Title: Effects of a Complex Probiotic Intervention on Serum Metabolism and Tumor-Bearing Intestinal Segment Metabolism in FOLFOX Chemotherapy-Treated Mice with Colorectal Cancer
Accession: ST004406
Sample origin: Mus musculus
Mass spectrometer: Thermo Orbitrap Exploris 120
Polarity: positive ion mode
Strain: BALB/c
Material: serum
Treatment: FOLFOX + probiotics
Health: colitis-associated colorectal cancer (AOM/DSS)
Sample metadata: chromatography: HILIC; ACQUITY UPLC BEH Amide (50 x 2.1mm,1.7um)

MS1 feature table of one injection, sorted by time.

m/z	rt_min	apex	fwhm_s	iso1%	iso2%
830.566	0.74	2.5e5	14	-	-
423.276	0.74	2.4e5	9	-	-
147.055	0.74	2.4e5	22	-	-
106.040	0.74	2.2e5	26	-	-
327.155	0.74	2.2e5	4	-	-
409.307	0.74	1.9e5	16	-	-
167.093	0.74	1.9e5	5	-	-
137.046	0.74	1.9e5	3	-	-
126.055	0.74	1.7e5	26	-	-
494.296	0.74	1.6e5	15	-	-
482.294	0.74	1.6e5	9	-	-
882.508	0.74	1.3e5	17	-	-
177.066	0.75	8.3e5	20	-	-
509.288	0.75	6.1e5	18	32	-
81.045	0.75	5.4e5	32	-	-
167.081	0.75	3.2e5	25	-	-
149.071	0.75	2.7e5	29	-	-
413.338	0.75	2.3e5	14	-	-
805.584	0.75	2.0e5	5	-	-
100.112	0.75	2.0e5	25	-	-
627.535	0.75	1.6e5	31	-	-
162.076	0.75	1.2e5	24	-	-
173.071	0.76	1.1e6	32	-	-
245.095	0.76	6.3e5	5	-	-
826.562	0.76	4.6e5	25	-	-
344.316	0.76	3.9e5	5	-	-
533.287	0.76	3.3e5	16	-	-
118.086	0.76	2.9e5	30	-	-
129.066	0.76	2.1e5	47	-	-
482.404	0.76	2.1e5	54	-	-
517.331	0.76	1.8e5	11	-	-
796.077	0.76	1.8e5	6	-	-
445.289	0.76	1.7e5	15	-	-
128.071	0.76	1.4e5	30	-	-
300.202	0.76	1.1e5	23	-	-
850.571	0.76	1.1e5	4	-	-
175.086	0.77	7.2e5	27	-	-
181.097	0.77	6.1e5	6	-	-
97.040	0.77	5.2e5	27	-	-
137.071	0.77	4.8e5	20	-	-
500.305	0.77	4.8e5	11	-	-
491.277	0.77	4.4e5	18	28	-
211.119	0.77	4.2e5	6	-	-
820.639	0.77	3.8e5	9	-	-
385.306	0.77	3.5e5	17	-	-
570.458	0.77	3.4e5	37	-	-
725.561	0.77	3.3e5	27	-	-
84.044	0.77	3.1e5	37	-	-
411.322	0.77	3.1e5	13	-	-
170.071	0.77	3.1e5	32	-	-
822.540	0.77	3.1e5	14	-	-
818.631	0.77	2.8e5	9	53	-
102.055	0.77	2.7e5	25	-	-
770.481	0.77	2.4e5	15	-	-
337.274	0.77	2.2e5	15	-	-
295.165	0.77	2.2e5	5	-	-
143.081	0.77	2.2e5	21	-	-
515.277	0.77	2.0e5	10	-	-
224.038	0.77	2.0e5	11	-	-
85.028	0.77	1.8e5	20	-	-
189.066	0.77	1.7e5	28	-	-
291.113	0.77	1.4e5	21	-	-
123.055	0.77	1.0e5	11	-	-
186.222	0.79	1.0e6	78	-	-
171.149	0.79	7.7e5	38	-	-
568.341	0.79	7.4e5	19	43	-
700.573	0.79	2.8e5	26	-	-
465.286	0.79	2.7e5	11	-	-
307.108	0.79	2.6e5	21	-	-
92.037	0.79	2.0e5	62	-	-
464.283	0.79	1.8e5	11	-	-
283.175	0.79	1.8e5	20	-	-
388.342	0.79	1.7e5	3	-	-
282.120	0.79	1.5e5	3	-	-
228.196	0.79	1.5e5	26	-	-
88.051	0.79	1.3e5	28	-	-
205.086	0.79	1.3e5	23	-	-
192.048	0.80	4.8e5	5	-	-
139.050	0.80	3.8e5	5	-	-
372.275	0.80	3.7e5	10	-	-
209.074	0.80	3.0e5	5	-	-
109.059	0.80	2.2e5	19	-	-
346.259	0.80	1.9e5	4	-	-
221.092	0.80	1.4e5	23	-	-
867.542	0.80	1.4e5	15	-	-
790.565	0.80	1.4e5	5	-	-
539.278	0.80	1.2e5	5	-	-
157.076	0.80	1.2e5	21	-	-
273.186	0.80	1.0e5	6	-	-
493.293	0.81	5.5e5	17	-	-
124.087	0.81	3.1e5	21	-	-
737.588	0.81	2.8e5	13	-	-
881.505	0.81	2.5e5	21	-	-
475.282	0.81	2.1e5	15	-	-
309.206	0.81	1.9e5	12	-	-
865.528	0.81	1.7e5	19	-	-
306.124	0.81	1.6e5	27	-	-
291.196	0.81	1.5e5	9	-	-
260.186	0.81	1.4e5	3	-	-
219.096	0.81	1.3e5	17	-	-
